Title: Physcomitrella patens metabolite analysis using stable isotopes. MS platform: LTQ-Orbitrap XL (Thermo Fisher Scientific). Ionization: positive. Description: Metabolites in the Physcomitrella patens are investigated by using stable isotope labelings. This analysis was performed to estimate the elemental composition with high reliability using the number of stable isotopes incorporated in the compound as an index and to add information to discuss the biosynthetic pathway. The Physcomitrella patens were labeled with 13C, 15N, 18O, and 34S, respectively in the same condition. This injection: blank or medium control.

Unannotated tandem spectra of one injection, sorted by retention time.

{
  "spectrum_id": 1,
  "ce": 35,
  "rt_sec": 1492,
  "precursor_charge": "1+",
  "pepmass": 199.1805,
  "masses": [72.044, 74.039, 111.139, 127.109, 139.181, 153.093, 155.087, 158.008, 163.090, 175.223, 178.115, 179.183, 181.173, 184.010],
  "heights": [18, 626, 22, 41, 27, 19, 17, 1000, 46, 11, 36, 14, 186, 21]
}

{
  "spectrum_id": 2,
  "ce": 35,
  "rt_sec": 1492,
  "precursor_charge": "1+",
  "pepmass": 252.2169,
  "masses": [118.064, 151.144, 167.146, 175.988, 182.083, 188.924, 193.124, 193.894, 196.127, 211.012, 212.975, 224.176, 224.858, 229.013, 231.738, 234.092, 235.987, 237.051, 243.216],
  "heights": [25, 15, 44, 14, 10, 17, 25, 36, 13, 1000, 50, 50, 31, 171, 55, 262, 191, 52, 116]
}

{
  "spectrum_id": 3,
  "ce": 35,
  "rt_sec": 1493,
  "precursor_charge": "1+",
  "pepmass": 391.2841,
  "masses": [113.082, 149.076, 150.026, 167.030, 168.053, 259.227, 278.992, 279.908, 289.146, 298.228, 309.211, 310.148, 310.846, 327.151, 329.103, 332.073, 344.946, 346.114, 347.086, 349.009, 349.935, 350.945, 353.939, 372.108, 373.120, 374.176, 377.163],
  "heights": [10, 1000, 27, 219, 11, 30, 471, 21, 12, 23, 48, 14, 12, 121, 32, 20, 43, 19, 49, 14, 40, 10, 15, 37, 38, 21, 10]
}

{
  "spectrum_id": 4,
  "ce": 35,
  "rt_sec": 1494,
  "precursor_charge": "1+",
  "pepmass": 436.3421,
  "masses": [278.984, 310.116, 355.033, 372.790, 376.149, 390.235, 391.007, 391.750, 394.840, 399.385, 418.192, 418.925],
  "heights": [42, 12, 81, 34, 10, 55, 1000, 21, 14, 16, 27, 17]
}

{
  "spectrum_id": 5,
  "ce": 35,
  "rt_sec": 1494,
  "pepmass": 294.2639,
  "masses": [101.075, 114.973, 121.062, 123.167, 139.114, 173.179, 180.915, 220.112, 230.755, 233.957, 249.115, 252.270, 252.921, 270.821, 276.208, 285.932],
  "heights": [29, 11, 25, 24, 12, 10, 14, 21, 179, 17, 1000, 11, 53, 18, 109, 15]
}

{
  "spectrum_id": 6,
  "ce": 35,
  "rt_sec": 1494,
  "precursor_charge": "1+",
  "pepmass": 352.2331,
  "masses": [111.130, 113.125, 123.070, 125.095, 135.180, 137.048, 141.085, 155.081, 177.120, 179.210, 204.886, 212.756, 216.899, 229.079, 230.732, 254.226, 260.766, 271.060, 277.977, 279.270, 288.149, 288.970, 294.121, 306.953, 309.386, 311.152, 334.102, 334.984],
  "heights": [81, 290, 93, 57, 49, 116, 69, 48, 52, 157, 55, 66, 75, 64, 101, 57, 55, 156, 130, 63, 261, 674, 48, 416, 128, 688, 1000, 102]
}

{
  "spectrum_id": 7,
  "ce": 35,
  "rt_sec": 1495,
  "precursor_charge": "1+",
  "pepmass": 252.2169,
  "masses": [102.103, 106.145, 111.028, 115.089, 117.145, 118.017, 122.163, 152.099, 154.186, 154.820, 160.082, 181.945, 189.056, 194.786, 196.194, 208.196, 209.259, 211.002, 211.994, 213.008, 222.074, 223.745, 228.984, 231.742, 234.065, 236.068, 236.871, 243.079],
  "heights": [31, 14, 12, 29, 14, 23, 31, 11, 36, 14, 11, 41, 74, 24, 63, 19, 24, 1000, 19, 118, 38, 17, 293, 98, 253, 307, 35, 16]
}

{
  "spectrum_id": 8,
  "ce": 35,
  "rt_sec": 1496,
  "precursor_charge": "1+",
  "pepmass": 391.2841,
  "masses": [137.139, 149.171, 150.074, 166.988, 169.097, 195.010, 215.127, 271.061, 279.014, 280.051, 299.023, 309.169, 310.993, 327.183, 328.131, 329.247, 344.857, 345.988, 346.996, 347.720, 349.231, 350.005, 350.929, 354.943, 371.953, 372.777, 374.350, 375.260],
  "heights": [17, 1000, 63, 179, 20, 12, 15, 13, 331, 40, 22, 47, 12, 68, 13, 33, 53, 32, 43, 14, 16, 24, 27, 14, 39, 34, 19, 11]
}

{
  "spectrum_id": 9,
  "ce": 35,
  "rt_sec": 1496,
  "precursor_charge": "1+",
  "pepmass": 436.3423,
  "masses": [136.995, 149.168, 314.982, 355.189, 372.665, 373.295, 390.475, 391.148, 394.774, 417.890],
  "heights": [12, 11, 13, 72, 49, 43, 219, 1000, 32, 34]
}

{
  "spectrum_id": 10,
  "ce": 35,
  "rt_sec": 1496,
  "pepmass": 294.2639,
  "masses": [101.139, 230.937, 249.131, 252.971, 276.140, 276.840],
  "heights": [10, 164, 1000, 60, 59, 31]
}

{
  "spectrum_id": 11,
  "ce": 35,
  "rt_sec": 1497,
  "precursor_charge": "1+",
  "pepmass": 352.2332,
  "masses": [109.050, 113.023, 125.131, 131.100, 139.137, 173.156, 179.209, 181.096, 189.124, 195.109, 201.026, 215.125, 226.258, 238.982, 240.130, 271.112, 289.078, 305.837, 307.083, 308.368, 310.275, 311.159, 316.849, 327.359, 328.811, 334.180, 337.051, 346.696],
  "heights": [122, 181, 158, 199, 98, 49, 292, 180, 71, 42, 64, 58, 48, 48, 40, 133, 632, 131, 291, 76, 190, 1000, 75, 137, 46, 561, 68, 68]
}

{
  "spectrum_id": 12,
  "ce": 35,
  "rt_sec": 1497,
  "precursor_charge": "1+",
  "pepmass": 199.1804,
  "masses": [100.058, 117.106, 127.102, 129.061, 139.182, 142.922, 153.065, 155.075, 157.979, 163.048, 171.202, 178.014, 181.065, 189.803],
  "heights": [235, 65, 34, 12, 16, 19, 43, 24, 1000, 44, 20, 17, 189, 22]
}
